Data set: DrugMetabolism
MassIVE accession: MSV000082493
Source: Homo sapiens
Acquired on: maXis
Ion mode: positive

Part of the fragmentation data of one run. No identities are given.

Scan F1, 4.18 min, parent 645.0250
124.0836 (76), 230.8775 (78), 284.8643 (85), 320.9272 (61), 396.8867 (51), 422.6717 (83), 439.9771 (76), 464.9485 (63), 482.8015 (44), 500.9205 (56), 506.8743 (85), 526.2610 (61), 538.9285 (61), 555.0817 (71), 557.1179 (61), 564.1536 (88), 576.9857 (80), 583.8375 (63), 584.0115 (68), 584.9807 (100), 588.6975 (56), 608.9202 (56), 627.0064 (61)

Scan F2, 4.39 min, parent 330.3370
129.0753 (13), 145.1038 (7), 175.0748 (9), 239.1164 (6), 268.8664 (8), 288.1466 (8), 307.1158 (9), 312.3291 (10), 328.2864 (6), 330.3412 (100)

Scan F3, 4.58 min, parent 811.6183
120.0810 (5), 184.0738 (100), 185.0808 (9), 244.9686 (5), 276.1808 (5), 290.7954 (4), 408.8617 (4), 410.3715 (6), 426.7926 (7), 456.8394 (4), 548.5467 (3), 594.6876 (4), 596.5963 (5), 623.8194 (4), 676.9858 (5), 695.7031 (7), 697.8327 (3), 702.9990 (7), 712.1287 (3), 725.3712 (5), 767.3427 (5), 773.0412 (5), 808.6057 (4)

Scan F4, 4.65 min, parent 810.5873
80.9505 (4), 162.9102 (4), 184.0743 (100), 185.0784 (7), 293.7186 (2), 382.8065 (2), 432.7861 (3), 450.7551 (4), 462.7129 (3), 466.7049 (3), 475.7780 (2), 507.3691 (4), 527.6444 (2), 560.8087 (3), 569.6841 (4), 591.6850 (3), 597.8817 (3), 602.5588 (3), 622.0599 (3), 627.5430 (3), 628.9703 (3), 643.9985 (3), 675.6156 (2), 748.9146 (2), 749.0300 (3), 750.8356 (4), 767.2458 (2), 773.9760 (3), 779.1168 (3), 806.5707 (2)

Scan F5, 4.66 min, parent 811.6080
115.9635 (5), 125.0014 (5), 158.9681 (6), 184.0750 (100), 185.0794 (6), 248.8727 (6), 398.9859 (4), 540.7336 (3), 590.7869 (5), 622.0360 (5), 638.8426 (5), 651.6611 (4), 747.0549 (3), 748.8188 (6), 762.9863 (3), 764.8716 (5), 808.5833 (5), 809.5780 (3), 809.9357 (3), 811.6025 (24)

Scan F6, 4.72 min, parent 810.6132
127.0866 (2), 135.0037 (3), 184.0734 (100), 185.0651 (6), 185.0835 (5), 186.0767 (3), 220.9491 (4), 262.2584 (3), 275.8388 (3), 336.9283 (3), 337.8385 (4), 346.8158 (4), 350.1659 (3), 395.2662 (2), 572.6736 (3), 580.9926 (2), 625.4981 (3), 628.5951 (3), 648.7634 (2), 652.7164 (3), 682.6193 (2), 683.1523 (2), 683.5501 (3), 687.9531 (3), 692.3456 (3), 732.1432 (3), 740.7599 (2), 747.9798 (2), 766.9211 (3)

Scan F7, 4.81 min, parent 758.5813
184.0729 (100), 185.0856 (9), 262.9316 (7), 278.0167 (8), 291.2137 (5), 311.2252 (9), 341.7838 (9), 408.8675 (9), 431.2229 (7), 520.5025 (7), 551.8510 (7), 615.5603 (5), 632.6658 (8), 641.4230 (5), 657.2187 (7), 667.5256 (9), 668.5677 (7), 695.0172 (8), 711.1582 (8), 723.2098 (7), 730.0220 (8), 756.4653 (4), 758.5842 (29)

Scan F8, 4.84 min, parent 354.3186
75.0309 (17), 77.0061 (15), 85.1002 (8), 89.0448 (11), 97.0683 (9), 101.0420 (7), 121.0689 (14), 131.0894 (12), 135.0070 (8), 147.0789 (14), 177.1318 (11), 201.1733 (8), 211.8557 (9), 216.9270 (12), 271.2455 (10), 277.2597 (13), 284.0217 (11), 288.8219 (7), 295.1844 (9), 309.2907 (14), 313.2923 (22), 314.1932 (6), 331.3033 (100), 332.3128 (13), 333.3075 (11), 354.3220 (74)

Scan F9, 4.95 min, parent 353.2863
99.0642 (12), 113.0819 (23), 115.0584 (8), 117.0753 (10), 118.0768 (8), 131.0817 (12), 140.1561 (15), 143.0880 (9), 147.0856 (20), 153.0925 (11), 176.9803 (6), 215.1793 (10), 240.8482 (10), 274.8203 (8), 283.9589 (6), 288.9171 (8), 292.9799 (8), 295.2789 (10), 296.8668 (9), 313.2975 (39), 314.2904 (8), 331.2678 (7), 331.3044 (100), 332.2760 (12), 332.3033 (18), 342.7539 (9), 348.0041 (5), 349.3072 (23), 353.2838 (26)

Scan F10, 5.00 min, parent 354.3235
75.0264 (11), 79.0224 (8), 80.9495 (6), 81.0026 (4), 87.0286 (10), 97.1076 (7), 100.0569 (7), 101.0026 (7), 101.0442 (14), 113.0790 (14), 117.0766 (11), 131.0955 (6), 136.0841 (5), 141.9984 (5), 147.0874 (10), 148.0900 (4), 198.1943 (4), 226.2087 (7), 239.0974 (6), 275.2409 (7), 293.9777 (8), 295.2756 (9), 309.1484 (5), 309.9029 (5), 313.2940 (48), 314.2012 (5), 314.2944 (9), 330.8698 (4), 331.3040 (100), 332.3168 (13), 333.3051 (6), 334.9309 (3), 349.3129 (26), 351.3156 (4), 354.3225 (43)

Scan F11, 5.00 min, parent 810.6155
184.0742 (100), 185.0773 (7), 393.7973 (2), 399.2121 (2), 628.7534 (2), 749.5301 (3), 806.6151 (2), 806.7562 (2), 807.5643 (3)

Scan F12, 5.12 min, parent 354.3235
77.0070 (11), 83.0890 (10), 89.0417 (16), 93.0377 (22), 95.0191 (27), 95.0885 (11), 107.0499 (12), 108.0540 (9), 113.0809 (8), 117.0732 (31), 124.0852 (9), 127.0919 (13), 131.0904 (16), 149.1038 (8), 159.1171 (9), 163.1130 (11), 185.1461 (7), 192.0140 (12), 241.2233 (9), 245.2321 (8), 251.2754 (14), 279.0977 (10), 295.2772 (16), 296.2909 (8), 308.8964 (14), 311.2761 (10), 313.2944 (62), 314.2919 (26), 330.9019 (13), 331.2707 (8), 331.3044 (100), 332.3044 (33), 333.2865 (8), 338.3504 (8), 351.2540 (8), 354.3202 (37)

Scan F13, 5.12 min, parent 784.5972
104.1057 (11), 184.0413 (6), 184.0736 (100), 200.9917 (8), 280.2611 (8), 387.6759 (7), 393.0315 (9), 430.6671 (6), 433.9848 (6), 465.1284 (6), 513.6974 (7), 558.3046 (8), 574.6197 (6), 577.5179 (10), 590.7500 (10), 597.4765 (6), 599.4986 (8), 602.8132 (10), 646.4708 (12), 650.1199 (10), 693.8972 (9), 707.5591 (7), 718.9097 (10), 721.5056 (10), 723.4874 (12), 724.5006 (8), 736.8449 (8), 746.1290 (6), 780.5593 (21), 781.1899 (6), 781.5585 (17), 782.4447 (8), 782.4908 (7), 782.5400 (11), 782.5842 (34), 784.5937 (77)

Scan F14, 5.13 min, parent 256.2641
87.0802 (76), 88.0785 (100), 135.0035 (71), 138.9066 (55), 189.9999 (57), 190.8983 (88), 196.9964 (62), 215.8963 (76), 239.2474 (71)

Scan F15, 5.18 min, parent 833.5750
175.1343 (6), 181.7928 (8), 184.0748 (100), 193.0222 (7), 315.1964 (7), 336.0315 (7), 394.7308 (5), 398.3197 (6), 420.7192 (5), 439.7070 (4), 449.0952 (5), 458.2400 (8), 510.9704 (7), 524.4260 (5), 527.7298 (6), 549.2906 (6), 576.5156 (6), 592.6774 (6), 614.0132 (5), 627.5368 (9), 649.5140 (17), 649.6125 (6), 650.5158 (15), 653.2404 (10), 697.5142 (5), 717.1520 (7), 771.9979 (5), 773.5220 (12), 774.5011 (6), 775.5732 (6), 776.8308 (8), 792.9000 (8), 793.4323 (8), 829.6110 (6), 830.5216 (5), 833.5812 (26)

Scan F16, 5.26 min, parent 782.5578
80.9551 (5), 184.0285 (5), 184.0737 (100), 188.0916 (5), 262.9114 (4), 263.2559 (4), 278.8032 (4), 337.0922 (5), 342.7860 (9), 345.7652 (6), 453.2701 (4), 467.2540 (4), 494.4924 (5), 540.4623 (6), 566.6741 (4), 598.4758 (5), 599.4999 (10), 602.5641 (5), 603.6320 (4), 624.9373 (5), 632.3371 (4), 634.3123 (5), 640.5535 (5), 643.4760 (4), 662.2646 (4), 678.4761 (4), 723.4390 (9), 723.4952 (6), 724.4910 (7), 724.5507 (4), 742.2308 (3), 743.9456 (3), 761.3271 (4), 779.6276 (4), 780.5516 (20), 782.5664 (21)

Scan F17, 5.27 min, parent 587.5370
133.0867 (68), 140.9065 (53), 207.8567 (85), 251.1268 (77), 252.8087 (83), 270.8521 (53), 270.9150 (57), 337.8138 (55), 349.0175 (81), 355.1973 (70), 392.6853 (38), 399.1813 (55), 401.2639 (81), 439.8205 (34), 442.3758 (64), 443.1344 (70), 503.7624 (53), 505.3540 (100), 533.9373 (55), 567.1669 (34), 571.2982 (49), 583.6733 (36), 584.2350 (64), 584.4936 (62)

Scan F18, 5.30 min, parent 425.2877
196.8695 (4), 244.8526 (5), 279.0225 (5), 337.1675 (5), 367.1794 (5), 401.8977 (3), 409.2720 (4), 425.2888 (100)

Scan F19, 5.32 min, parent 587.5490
90.9811 (3), 129.9362 (2), 198.9566 (4), 209.0807 (5), 262.9282 (3), 289.1795 (4), 299.1432 (5), 314.8603 (3), 355.8123 (2), 415.6770 (3), 454.6891 (2), 497.9182 (2), 507.3703 (2), 509.7456 (3), 515.3429 (4), 525.6989 (4), 533.0242 (3), 547.7145 (3), 549.6245 (3), 587.5508 (100)

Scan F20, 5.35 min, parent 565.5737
238.9675 (7), 282.2800 (18), 282.3039 (13), 299.3080 (13), 300.3163 (7), 309.2784 (11), 309.3254 (19), 310.2853 (9), 310.3113 (19), 327.3418 (26), 330.6704 (7), 340.2223 (10), 349.9375 (11), 366.2733 (11), 395.2524 (9), 400.8315 (15), 401.3603 (7), 411.1058 (6), 417.2723 (8), 430.7582 (8), 460.6878 (9), 522.3939 (11), 562.5942 (6), 563.5022 (8), 565.5667 (100)

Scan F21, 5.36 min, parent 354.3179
81.0697 (6), 87.0282 (9), 95.0164 (7), 99.0657 (8), 101.0449 (7), 103.0582 (6), 111.1217 (14), 112.0756 (15), 113.0836 (9), 121.0697 (9), 128.1004 (9), 141.1100 (9), 147.0849 (18), 155.1284 (9), 155.1826 (14), 158.9585 (7), 161.9741 (8), 162.0590 (16), 172.0442 (10), 197.1720 (8), 218.8684 (6), 245.2373 (9), 269.8500 (9), 270.8346 (9), 311.2822 (16), 313.2955 (27), 314.2875 (16), 330.8253 (9), 331.2295 (7), 331.3042 (100), 331.6678 (5), 332.3052 (25), 333.3124 (11), 341.3101 (10), 350.3174 (11), 354.3151 (29)

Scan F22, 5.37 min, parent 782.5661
146.9823 (11), 184.0733 (100), 185.0764 (14), 293.1364 (4), 361.2958 (4), 372.9116 (4), 378.9200 (3), 431.7726 (4), 437.1640 (3), 438.8757 (3), 443.7874 (4), 462.1767 (3), 467.2449 (4), 511.1560 (5), 517.1972 (3), 540.4874 (3), 570.2526 (3), 577.5147 (10), 583.5079 (5), 597.4913 (9), 599.0568 (4), 599.4960 (8), 600.5140 (5), 605.1334 (3), 612.5970 (3), 639.5577 (3), 665.9535 (4), 721.5319 (11), 723.4911 (19), 724.4924 (7), 724.5280 (6), 778.4823 (3), 779.4242 (4), 780.5328 (11), 780.5867 (7), 782.5737 (53)

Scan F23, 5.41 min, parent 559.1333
107.9725 (4), 208.0429 (4), 242.8512 (3), 257.9299 (3), 267.0208 (4), 284.8428 (3), 296.8516 (3), 299.8404 (2), 300.0641 (4), 332.2994 (3), 333.2641 (4), 341.0322 (2), 357.0424 (5), 357.0920 (3), 359.0648 (2), 367.1896 (3), 371.0963 (3), 372.1012 (4), 373.0993 (4), 375.8630 (3), 378.1011 (4), 394.7462 (2), 427.3034 (4), 437.8045 (3), 439.2084 (2), 451.3093 (3), 476.3333 (4), 496.6647 (4), 523.1198 (3), 524.3607 (5), 555.9939 (4), 556.4440 (3), 557.2234 (4), 559.1310 (100)

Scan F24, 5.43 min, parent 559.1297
207.0345 (2), 208.0190 (4), 213.0078 (4), 223.0708 (6), 225.0592 (3), 243.8504 (3), 265.0713 (4), 276.8098 (4), 284.8241 (3), 300.0575 (3), 301.0529 (5), 301.2102 (11), 309.2043 (4), 355.0460 (4), 356.0860 (5), 357.0699 (7), 372.0942 (3), 373.0879 (3), 429.2899 (2), 456.7068 (2), 510.2609 (4), 539.4006 (4), 556.3531 (4), 557.4366 (4), 559.1326 (100)

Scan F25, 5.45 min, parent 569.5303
125.1351 (7), 135.0078 (14), 174.0800 (12), 200.9520 (6), 206.9008 (11), 226.9506 (10), 259.2086 (6), 260.8142 (7), 281.2957 (7), 283.2359 (5), 284.2935 (7), 292.1088 (8), 293.8994 (5), 299.2735 (7), 300.3078 (17), 301.3117 (11), 310.3211 (19), 311.2725 (9), 311.3041 (14), 328.3285 (6), 329.3391 (8), 342.1500 (6), 347.1844 (6), 353.1195 (8), 371.3087 (5), 433.8445 (7), 456.1926 (7), 486.7292 (9), 498.7641 (8), 524.2707 (8), 549.5159 (6), 552.5154 (7), 566.5753 (25), 567.3409 (15), 567.6389 (8), 569.5300 (100)

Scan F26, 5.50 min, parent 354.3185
75.0288 (31), 77.0063 (16), 85.1065 (11), 113.0788 (12), 114.0829 (15), 121.0673 (11), 125.1356 (13), 127.0944 (8), 131.0917 (26), 139.0758 (11), 147.0852 (17), 148.0783 (6), 163.1142 (6), 173.0980 (10), 197.1662 (8), 197.9531 (11), 217.1955 (8), 223.1670 (9), 230.1276 (11), 245.2267 (6), 294.1245 (14), 295.2829 (14), 303.2625 (9), 313.2576 (8), 313.2907 (42), 313.8003 (5), 314.2201 (9), 315.2887 (7), 331.3009 (100), 332.3084 (20), 333.2958 (13), 334.2165 (6), 334.9334 (10), 350.3202 (12), 352.1699 (10), 354.3141 (31)

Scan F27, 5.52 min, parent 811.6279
184.0742 (100), 185.0801 (4), 808.5733 (3)

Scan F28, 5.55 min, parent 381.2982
80.9499 (13), 184.1710 (7), 196.8593 (6), 209.0814 (5), 255.0614 (5), 272.1232 (8), 327.7013 (7), 338.1724 (5), 338.3491 (13), 379.2196 (10), 381.3015 (100)

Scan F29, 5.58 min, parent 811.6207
184.0743 (100), 185.0793 (4), 808.5838 (3), 811.6086 (18)

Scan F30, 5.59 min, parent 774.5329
95.0876 (16), 110.0607 (12), 120.0885 (7), 125.1389 (10), 133.1047 (20), 135.0841 (8), 159.1201 (8), 171.1382 (14), 175.0120 (12), 184.0755 (100), 186.0792 (11), 258.8184 (8), 295.1517 (6), 354.2802 (10), 385.2761 (88), 386.2713 (26), 390.2812 (38), 435.7387 (11), 461.9915 (7), 464.2203 (9), 464.3165 (13), 474.1609 (10), 478.3370 (7), 509.2865 (11), 521.3475 (7), 534.3431 (9), 635.5170 (6), 636.5427 (8), 716.5861 (10), 728.6739 (7), 730.5486 (8), 770.6260 (15), 771.5013 (7), 771.6035 (16), 772.5287 (9), 772.5825 (16)

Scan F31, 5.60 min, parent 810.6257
184.0746 (100), 185.0770 (6)

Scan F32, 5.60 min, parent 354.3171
76.9988 (4), 91.0417 (6), 93.0389 (6), 97.1102 (9), 113.0835 (8), 113.1256 (8), 121.0719 (8), 128.0978 (7), 131.0896 (5), 135.0888 (8), 137.0597 (10), 143.0923 (8), 145.1036 (10), 147.0827 (6), 163.1243 (9), 168.8765 (8), 171.1359 (6), 205.1933 (4), 226.9492 (6), 303.6925 (4), 311.2755 (11), 313.2883 (30), 314.3028 (8), 315.3078 (5), 329.2851 (4), 331.2437 (5), 331.3019 (100), 331.7725 (5), 332.3059 (34), 334.3043 (7), 349.3141 (15), 351.3073 (5), 352.1720 (5), 354.3202 (65)

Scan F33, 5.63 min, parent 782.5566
146.9588 (2), 146.9838 (12), 164.0052 (2), 184.0737 (100), 185.0780 (8), 273.1338 (2), 286.1020 (2), 361.2743 (2), 420.3228 (2), 446.7234 (3), 542.3572 (4), 577.5262 (10), 578.4907 (3), 578.5249 (3), 599.4982 (18), 600.4998 (6), 601.5028 (3), 602.5220 (2), 637.5340 (2), 638.5315 (2), 639.5597 (2), 720.0253 (2), 723.4838 (14), 724.4935 (7), 725.5102 (2), 779.5279 (2), 780.5585 (5), 780.6270 (2), 782.5642 (65)

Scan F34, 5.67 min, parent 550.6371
140.0674 (39), 208.8898 (83), 211.0045 (61), 236.9478 (39), 264.8521 (59), 300.8080 (37), 313.2771 (100), 321.2393 (96), 323.2383 (52), 339.2252 (83), 351.2188 (61), 353.2674 (59), 357.3393 (48), 360.1480 (80), 371.1644 (43), 373.1647 (48), 397.1981 (41), 410.3087 (59), 447.3728 (52), 463.2406 (70), 499.5060 (70), 501.4793 (59), 519.4996 (59), 527.4026 (67), 548.2303 (48), 548.3443 (48)

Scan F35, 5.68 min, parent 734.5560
81.0943 (4), 93.0677 (4), 184.0195 (4), 184.0404 (3), 184.0747 (100), 185.0766 (16), 227.2059 (4), 261.9088 (4), 293.2772 (3), 322.8871 (4), 343.9931 (3), 349.3116 (3), 359.2559 (4), 369.3557 (3), 378.2787 (6), 379.1378 (4), 397.3163 (4), 413.0899 (6), 434.9075 (3), 445.2080 (4), 462.2296 (3), 472.1583 (3), 478.3447 (4), 497.6983 (3), 508.3709 (3), 509.7778 (5), 584.9463 (4), 615.4728 (6), 649.7380 (5), 650.9706 (3), 713.5392 (4), 713.5914 (3), 717.4374 (4), 731.4877 (2), 731.5991 (4), 732.6139 (3)

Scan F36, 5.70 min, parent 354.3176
75.0305 (13), 85.1054 (7), 95.0184 (17), 97.1035 (8), 101.0441 (17), 112.0680 (7), 113.0301 (10), 113.0770 (16), 117.0735 (22), 123.0775 (8), 126.0621 (7), 127.0961 (6), 131.0904 (12), 146.1105 (7), 147.0898 (9), 149.0975 (13), 210.1752 (7), 218.9226 (7), 230.2007 (7), 243.0510 (8), 244.8105 (7), 251.1296 (7), 267.2523 (8), 271.1321 (7), 295.2736 (9), 301.1194 (13), 313.2927 (34), 314.1210 (7), 314.2905 (11), 331.0177 (11), 331.3047 (100), 332.2691 (8), 332.3101 (26), 333.3124 (7), 336.3269 (8), 349.3158 (8)

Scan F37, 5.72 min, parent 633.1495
80.9502 (5), 86.0072 (4), 121.0689 (5), 149.0970 (5), 175.0392 (4), 177.1130 (4), 195.9234 (3), 219.1747 (6), 223.0650 (4), 225.0433 (3), 242.8476 (4), 266.9984 (6), 267.9902 (4), 299.0756 (3), 302.0634 (5), 304.9693 (4), 355.0719 (5), 356.0730 (6), 357.0668 (8), 361.0158 (4), 363.2921 (4), 372.0991 (8), 372.1294 (6), 373.1044 (7), 402.2408 (5), 419.8765 (4), 433.0832 (4), 461.1983 (3), 475.1871 (5), 485.2937 (3), 489.7340 (5), 551.1865 (4), 560.1642 (3), 618.3358 (7), 629.3856 (4), 633.1492 (100)

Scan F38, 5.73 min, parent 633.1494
120.0219 (1), 209.0336 (1), 217.1037 (1), 221.0827 (2), 223.0694 (1), 224.0672 (4), 225.0578 (3), 250.8721 (1), 255.8227 (1), 297.0756 (1), 297.9376 (1), 299.0658 (1), 301.2198 (1), 341.0236 (2), 355.0675 (2), 357.0725 (5), 363.0239 (1), 371.0975 (3), 372.1075 (3), 373.1054 (7), 374.0960 (3), 374.1298 (1), 375.0828 (2), 376.0852 (1), 431.7837 (1), 432.0822 (1), 445.1192 (1), 447.1079 (2), 451.7474 (1), 464.0136 (1), 488.2615 (1), 514.8945 (1), 563.2423 (1), 576.0702 (1), 631.4482 (2), 633.1494 (100)

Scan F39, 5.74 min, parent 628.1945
119.0006 (6), 131.0683 (6), 147.0676 (6), 167.0600 (7), 190.9985 (6), 207.0324 (9), 223.0650 (57), 224.0653 (7), 225.0475 (12), 267.0005 (18), 267.9993 (9), 281.0509 (29), 282.0528 (6), 285.0092 (15), 297.0797 (6), 298.0836 (12), 299.0605 (10), 355.0709 (100), 356.0707 (21), 357.0721 (22), 358.9635 (6), 359.0376 (7), 360.0360 (7), 361.9972 (6), 371.1006 (63), 371.8385 (6), 372.1051 (25), 373.1000 (33), 374.1104 (10), 431.0726 (6), 445.1236 (11), 446.1257 (10), 447.1205 (7), 569.7201 (6), 625.5496 (7), 626.3349 (6)

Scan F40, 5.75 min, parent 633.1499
101.0704 (2), 195.0973 (2), 223.0639 (3), 224.0631 (2), 264.2946 (3), 272.8228 (2), 278.2958 (2), 282.0553 (2), 299.0800 (7), 300.0692 (2), 312.7793 (2), 320.7913 (2), 355.0675 (6), 357.0730 (5), 358.0713 (4), 361.0128 (2), 371.1237 (2), 372.1071 (5), 373.0926 (5), 374.0953 (3), 392.9131 (2), 397.2572 (2), 410.7655 (2), 412.9082 (2), 431.0886 (2), 433.7289 (2), 445.1164 (3), 446.1228 (3), 447.1148 (3), 504.3260 (2), 504.7776 (2), 521.7449 (2), 560.1686 (2), 583.5562 (2), 631.4742 (2), 633.1487 (100)
